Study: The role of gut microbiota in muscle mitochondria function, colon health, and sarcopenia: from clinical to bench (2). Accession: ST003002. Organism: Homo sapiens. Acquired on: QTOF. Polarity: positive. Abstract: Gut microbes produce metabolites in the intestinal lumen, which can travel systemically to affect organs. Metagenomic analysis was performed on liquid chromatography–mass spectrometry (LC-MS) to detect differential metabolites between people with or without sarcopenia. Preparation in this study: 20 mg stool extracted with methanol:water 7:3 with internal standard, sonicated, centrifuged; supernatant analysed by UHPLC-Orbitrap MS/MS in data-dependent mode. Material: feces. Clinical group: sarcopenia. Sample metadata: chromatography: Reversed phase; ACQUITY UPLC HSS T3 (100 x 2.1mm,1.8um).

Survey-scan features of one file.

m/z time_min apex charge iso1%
275.2 7.31 4.5e2 - -
305.2 7.31 2.9e2 - -
369.3 7.32 1.4e3 1 28
390.4 7.32 8.3e2 - -
81.0 7.32 3.1e2 - -
270.3 7.33 4.2e2 - -
119.1 7.34 6.8e2 - -
702.5 7.34 4.1e2 - -
432.2 7.35 9.8e2 - -
453.2 7.35 6.4e2 - -
261.1 7.36 3.0e2 - -
337.2 7.36 2.9e2 - -
364.3 7.38 2.8e2 - -
443.3 7.40 1.4e3 - -
421.3 7.40 7.6e2 - -
403.3 7.40 7.4e2 - -
349.2 7.41 3.7e2 - -
457.3 7.41 3.6e2 - -
301.3 7.41 2.8e2 - -
446.3 7.43 3.4e2 - -
490.3 7.44 6.0e2 - -
536.3 7.44 9.2e2 - -
100.0 7.44 2.6e2 - -
251.2 7.45 6.3e2 - -
286.2 7.47 2.9e2 - -
241.0 7.48 3.9e2 - -
89.1 7.48 3.4e2 - -
309.2 7.49 6.5e2 - -
364.3 7.49 3.2e2 - -
581.2 7.49 4.6e2 - -
315.1 7.49 4.4e2 - -
297.2 7.49 3.6e2 - -
228.2 7.51 3.0e2 - -
727.3 7.53 1.9e3 1 43
339.0 7.54 7.8e2 - -
729.3 7.54 6.1e2 - -
459.3 7.55 3.5e2 - -
675.5 7.57 7.5e2 - -
773.5 7.58 1.2e3 1 45
421.3 7.58 3.5e2 - -
471.3 7.59 5.5e2 - -
263.0 7.61 9.1e2 - -
532.4 7.62 1.1e3 1 38
269.2 7.62 1.0e3 - -
286.2 7.62 2.9e2 - -
291.2 7.63 8.5e2 - -
426.3 7.64 5.3e2 - -
355.3 7.65 1.4e3 1 40
429.2 7.65 1.0e3 - -
819.5 7.65 6.4e2 - -
408.3 7.65 5.8e2 - -
498.2 7.65 4.3e2 - -
309.3 7.66 4.8e2 - -
130.2 7.68 4.2e2 - -
81.0 7.71 3.8e2 - -
714.5 7.72 8.9e2 1 45
159.0 7.72 4.2e2 - -
446.3 7.73 8.9e2 1 35
846.4 7.73 7.9e2 1 61
107.1 7.73 6.5e2 - -
397.2 7.73 5.1e2 - -
515.3 7.73 3.0e2 - -
460.3 7.73 1.5e3 1 28
91.1 7.73 1.1e3 - -
473.3 7.73 1.0e3 1 37
867.4 7.73 3.7e2 - -
89.1 7.74 3.4e2 - -
337.2 7.76 1.1e3 - -
143.0 7.76 7.1e2 - -
716.5 7.77 7.6e2 1 52
427.2 7.78 3.5e2 - -
411.2 7.79 1.7e3 - -
389.3 7.79 7.5e2 - -
284.3 7.79 5.7e2 - -
371.3 7.80 6.8e2 - -
415.3 7.81 6.0e2 - -
455.3 7.81 4.2e2 - -
159.0 7.83 3.8e2 - -
349.2 7.85 2.6e2 - -
332.3 7.85 2.4e2 - -
89.1 7.87 3.6e2 - -
241.0 7.87 3.4e2 - -
513.4 7.88 1.5e3 1 31
304.3 7.88 1.3e3 - -
309.2 7.90 5.2e2 - -
351.2 7.91 6.1e2 - -
526.4 7.91 2.8e2 - -
319.2 7.92 7.6e2 - -
209.2 7.93 1.1e3 - -
281.2 7.94 9.8e2 - -
119.1 7.95 1.0e3 - -
91.1 7.95 2.9e2 - -
453.2 7.96 1.0e3 - -
299.3 7.97 3.3e2 - -
281.2 7.98 1.1e3 - -
517.3 7.98 6.2e2 - -
595.3 7.98 3.3e2 - -
89.1 7.98 2.4e2 - -
462.3 7.99 8.3e2 - -
321.2 8.03 6.9e2 - -
